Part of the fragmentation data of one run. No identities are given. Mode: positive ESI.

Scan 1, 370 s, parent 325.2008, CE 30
m/z:115.0132, abundance:999 | m/z:136.1762, abundance:978 | m/z:164.9755, abundance:771
m/z:167.9248, abundance:845 | m/z:167.9404, abundance:963 | m/z:175.0164, abundance:846
m/z:292.3099, abundance:946

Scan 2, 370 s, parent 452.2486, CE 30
m/z:89.0593, abundance:746 | m/z:123.0799, abundance:659 | m/z:133.0866, abundance:999
m/z:239.1491, abundance:678 | m/z:284.3002, abundance:668

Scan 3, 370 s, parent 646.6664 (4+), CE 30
m/z:184.1698, abundance:161 | m/z:202.1075, abundance:410 | m/z:216.1236, abundance:593
m/z:284.1855, abundance:166 | m/z:284.6835, abundance:250 | m/z:285.1823, abundance:112
m/z:325.7234, abundance:192 | m/z:334.7293, abundance:158 | m/z:391.7440, abundance:203
m/z:392.2443, abundance:157 | m/z:426.2745, abundance:211 | m/z:476.3168, abundance:190
m/z:476.8173, abundance:137 | m/z:485.2859, abundance:265 | m/z:533.3298, abundance:149
m/z:533.8327, abundance:109 | m/z:542.6108, abundance:103 | m/z:544.6739, abundance:151
m/z:567.3621, abundance:104 | m/z:585.3738, abundance:104 | m/z:592.6342, abundance:103
m/z:646.6663, abundance:999 | m/z:667.9167, abundance:109 | m/z:668.4244, abundance:131
m/z:762.4920, abundance:195 | m/z:762.8141, abundance:109 | m/z:775.4858, abundance:102
m/z:868.5607, abundance:143

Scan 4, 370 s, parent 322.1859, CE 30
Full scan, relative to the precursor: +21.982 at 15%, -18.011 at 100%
m/z:57.9275, abundance:842 | m/z:100.1242, abundance:775 | m/z:111.0803, abundance:999
m/z:205.0849, abundance:759

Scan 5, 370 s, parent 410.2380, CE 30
m/z:50.9413, abundance:895 | m/z:70.0244, abundance:812 | m/z:101.8899, abundance:868
m/z:124.0405, abundance:999 | m/z:125.0588, abundance:870

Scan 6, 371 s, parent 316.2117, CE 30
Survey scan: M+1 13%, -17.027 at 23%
m/z:79.7637, abundance:712 | m/z:88.1125, abundance:999 | m/z:264.5443, abundance:845
m/z:316.2088, abundance:797

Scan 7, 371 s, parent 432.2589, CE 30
m/z:59.0606, abundance:265 | m/z:88.1118, abundance:999 | m/z:143.0941, abundance:235
m/z:159.0653, abundance:273

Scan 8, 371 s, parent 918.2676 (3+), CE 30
m/z:202.1078, abundance:127 | m/z:285.1808, abundance:117 | m/z:375.7704, abundance:55
m/z:385.2704, abundance:57 | m/z:476.3167, abundance:91 | m/z:485.2852, abundance:64
m/z:517.3563, abundance:115 | m/z:517.8577, abundance:77 | m/z:567.3641, abundance:57
m/z:617.9083, abundance:88 | m/z:618.4066, abundance:97 | m/z:658.9504, abundance:73
m/z:659.4473, abundance:58 | m/z:759.4933, abundance:67 | m/z:759.9991, abundance:78
m/z:790.1777, abundance:64 | m/z:817.2005, abundance:76 | m/z:817.5369, abundance:53
m/z:817.8723, abundance:62 | m/z:818.2074, abundance:66 | m/z:868.5552, abundance:54
m/z:918.2716, abundance:999 | m/z:1151.7318, abundance:100 | m/z:1152.7271, abundance:59
m/z:1284.3240, abundance:57 | m/z:1284.8191, abundance:57 | m/z:1434.9183, abundance:56
m/z:1435.9210, abundance:63

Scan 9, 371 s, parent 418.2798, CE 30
m/z:59.0603, abundance:552 | m/z:85.0027, abundance:381 | m/z:88.1118, abundance:999
m/z:101.0583, abundance:338 | m/z:253.2642, abundance:396

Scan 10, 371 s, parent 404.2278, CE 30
m/z:59.0607, abundance:379 | m/z:66.8849, abundance:309 | m/z:88.1121, abundance:999
m/z:97.0650, abundance:346 | m/z:99.0439, abundance:293 | m/z:102.1273, abundance:392
m/z:264.1689, abundance:303 | m/z:286.0492, abundance:324 | m/z:393.3970, abundance:280

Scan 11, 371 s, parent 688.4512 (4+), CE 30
m/z:202.1069, abundance:889 | m/z:284.1855, abundance:698 | m/z:285.1841, abundance:747
m/z:325.7226, abundance:770 | m/z:334.7283, abundance:999 | m/z:335.2278, abundance:814
m/z:375.7646, abundance:777 | m/z:476.3171, abundance:849 | m/z:476.8203, abundance:829
m/z:485.2861, abundance:481 | m/z:585.3768, abundance:649 | m/z:601.0594, abundance:992
m/z:601.3932, abundance:516 | m/z:613.6612, abundance:849 | m/z:769.4570, abundance:464
m/z:859.5307, abundance:601 | m/z:860.0485, abundance:497 | m/z:868.5586, abundance:900
m/z:903.6504, abundance:453 | m/z:1003.5508, abundance:470 | m/z:1988.9845, abundance:563
m/z:2475.5825, abundance:478

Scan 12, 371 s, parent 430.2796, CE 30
m/z:55.7723, abundance:295 | m/z:58.1358, abundance:278 | m/z:80.0275, abundance:291
m/z:88.1119, abundance:999 | m/z:128.8310, abundance:275 | m/z:341.4940, abundance:281

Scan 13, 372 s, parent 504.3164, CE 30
m/z:67.3721, abundance:659 | m/z:73.7257, abundance:836 | m/z:88.1116, abundance:999
m/z:88.3899, abundance:760 | m/z:103.2406, abundance:689 | m/z:121.1013, abundance:780
m/z:146.5781, abundance:680

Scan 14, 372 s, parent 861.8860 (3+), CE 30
m/z:184.0730, abundance:182 | m/z:184.1694, abundance:224 | m/z:202.1069, abundance:231
m/z:216.1229, abundance:339 | m/z:284.1856, abundance:99 | m/z:285.1817, abundance:175
m/z:298.2020, abundance:70 | m/z:325.7239, abundance:88 | m/z:367.2614, abundance:81
m/z:467.3058, abundance:63 | m/z:476.3160, abundance:114 | m/z:476.8151, abundance:65
m/z:485.2849, abundance:111 | m/z:533.3309, abundance:80 | m/z:567.3616, abundance:68
m/z:568.3638, abundance:81 | m/z:617.9067, abundance:77 | m/z:618.4038, abundance:72
m/z:674.9202, abundance:63 | m/z:761.4899, abundance:63 | m/z:768.4623, abundance:98
m/z:790.1777, abundance:72 | m/z:790.5110, abundance:65 | m/z:861.8942, abundance:999
m/z:868.5544, abundance:61 | m/z:1143.2290, abundance:88 | m/z:1143.7260, abundance:64
m/z:1151.7322, abundance:82

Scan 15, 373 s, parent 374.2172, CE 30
m/z:59.0603, abundance:809 | m/z:74.0968, abundance:730 | m/z:88.1119, abundance:999
m/z:97.0647, abundance:422

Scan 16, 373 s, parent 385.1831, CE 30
m/z:59.0602, abundance:999 | m/z:71.0727, abundance:454 | m/z:97.0648, abundance:497
m/z:109.0644, abundance:628 | m/z:123.0420, abundance:732 | m/z:137.0584, abundance:497

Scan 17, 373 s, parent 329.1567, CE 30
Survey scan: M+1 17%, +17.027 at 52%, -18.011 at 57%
m/z:53.4106, abundance:492 | m/z:56.7015, abundance:429 | m/z:58.0664, abundance:464
m/z:307.6596, abundance:416 | m/z:329.1566, abundance:999

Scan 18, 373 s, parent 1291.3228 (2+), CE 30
m/z:184.1694, abundance:524 | m/z:202.1071, abundance:201 | m/z:216.1228, abundance:318
m/z:284.1847, abundance:95 | m/z:285.1806, abundance:357 | m/z:298.2012, abundance:250
m/z:367.2589, abundance:162 | m/z:385.2703, abundance:133 | m/z:485.2865, abundance:98
m/z:499.2994, abundance:133 | m/z:568.3616, abundance:82 | m/z:581.3794, abundance:95
m/z:668.4471, abundance:77 | m/z:750.5044, abundance:80 | m/z:768.4621, abundance:92
m/z:782.4802, abundance:104 | m/z:1042.6843, abundance:77 | m/z:1043.1830, abundance:89
m/z:1100.1925, abundance:90 | m/z:1141.2279, abundance:79 | m/z:1184.7683, abundance:126
m/z:1291.3300, abundance:999 | m/z:1292.8240, abundance:192 | m/z:1719.0875, abundance:78
m/z:2001.2706, abundance:77 | m/z:2116.3206, abundance:89 | m/z:2285.4553, abundance:88
m/z:2399.4871, abundance:78

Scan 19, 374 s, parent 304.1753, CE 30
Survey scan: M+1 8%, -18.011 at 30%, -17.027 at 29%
m/z:51.3533, abundance:999 | m/z:63.6578, abundance:918 | m/z:84.3701, abundance:933
m/z:147.4517, abundance:911 | m/z:215.2531, abundance:896

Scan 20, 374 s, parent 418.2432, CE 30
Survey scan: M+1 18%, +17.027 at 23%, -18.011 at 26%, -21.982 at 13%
m/z:59.0605, abundance:336 | m/z:88.1116, abundance:999 | m/z:214.0830, abundance:277
m/z:214.9452, abundance:366

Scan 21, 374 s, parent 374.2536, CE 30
m/z:59.0604, abundance:716 | m/z:66.8802, abundance:305 | m/z:88.1119, abundance:999
m/z:155.1251, abundance:417

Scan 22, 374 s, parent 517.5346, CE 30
m/z:59.0603, abundance:999 | m/z:81.0698, abundance:494 | m/z:84.0805, abundance:467
m/z:88.1119, abundance:472 | m/z:123.0423, abundance:420 | m/z:123.1163, abundance:627
m/z:143.0940, abundance:316 | m/z:202.1062, abundance:466 | m/z:216.1238, abundance:352
m/z:251.0472, abundance:313 | m/z:284.6870, abundance:638 | m/z:426.2722, abundance:352
m/z:485.2874, abundance:296

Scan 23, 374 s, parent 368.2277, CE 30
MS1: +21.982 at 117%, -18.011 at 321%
m/z:59.0283, abundance:822 | m/z:130.1270, abundance:966 | m/z:209.0766, abundance:999
m/z:333.0851, abundance:801

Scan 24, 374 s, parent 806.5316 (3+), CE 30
m/z:184.0732, abundance:999 | m/z:202.1067, abundance:75 | m/z:216.1230, abundance:168
m/z:217.1267, abundance:47 | m/z:284.1867, abundance:25 | m/z:285.1839, abundance:53
m/z:298.2031, abundance:19 | m/z:325.7226, abundance:18 | m/z:367.2601, abundance:23
m/z:432.7859, abundance:22 | m/z:450.9570, abundance:17 | m/z:485.2922, abundance:23
m/z:499.3062, abundance:19 | m/z:568.3610, abundance:20 | m/z:574.8779, abundance:21
m/z:575.3780, abundance:23 | m/z:623.4630, abundance:153 | m/z:639.7355, abundance:22
m/z:667.4393, abundance:45 | m/z:675.9277, abundance:30 | m/z:676.4287, abundance:17
m/z:734.4639, abundance:38 | m/z:734.8056, abundance:20 | m/z:747.4584, abundance:175
m/z:769.4775, abundance:20 | m/z:806.5332, abundance:243 | m/z:983.5840, abundance:22
m/z:1059.6628, abundance:45

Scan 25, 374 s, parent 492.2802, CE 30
m/z:58.9839, abundance:427 | m/z:59.0603, abundance:999 | m/z:73.9617, abundance:391
m/z:74.0963, abundance:480 | m/z:88.1119, abundance:742 | m/z:90.1127, abundance:338
m/z:97.0647, abundance:516 | m/z:101.0945, abundance:414 | m/z:102.1276, abundance:964
m/z:120.9599, abundance:410 | m/z:141.9746, abundance:357 | m/z:271.2099, abundance:354

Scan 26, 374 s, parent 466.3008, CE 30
m/z:59.0604, abundance:923 | m/z:97.0651, abundance:999 | m/z:153.8823, abundance:749
m/z:305.3071, abundance:783

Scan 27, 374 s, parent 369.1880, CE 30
m/z:110.8879, abundance:309 | m/z:209.0775, abundance:999 | m/z:363.3365, abundance:384

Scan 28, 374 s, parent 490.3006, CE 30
m/z:59.0602, abundance:668 | m/z:71.9688, abundance:355 | m/z:72.9214, abundance:346
m/z:88.1121, abundance:999 | m/z:97.0650, abundance:416 | m/z:146.0862, abundance:491

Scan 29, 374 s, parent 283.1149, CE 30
m/z:63.9582, abundance:534 | m/z:104.9926, abundance:562 | m/z:116.9351, abundance:505
m/z:283.1158, abundance:999

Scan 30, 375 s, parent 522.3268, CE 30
m/z:65.9859, abundance:776 | m/z:88.1124, abundance:999 | m/z:161.0996, abundance:822
m/z:309.2090, abundance:737 | m/z:379.7409, abundance:794 | m/z:392.2460, abundance:830
m/z:440.7531, abundance:816

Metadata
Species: Caenorhabditis elegans
MS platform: Thermo Orbitrap ID-X Tribrid
This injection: method: positive mode lipidomics, C18; material: whole worms (day 1 adults); medium: NGM plates with OP50, 51 mM NaCl; time: day 1 adult; genotype: osm-8(dr170) ptr-23(dr180) double mutant; sample source: C.Elegans tissue
Dataset: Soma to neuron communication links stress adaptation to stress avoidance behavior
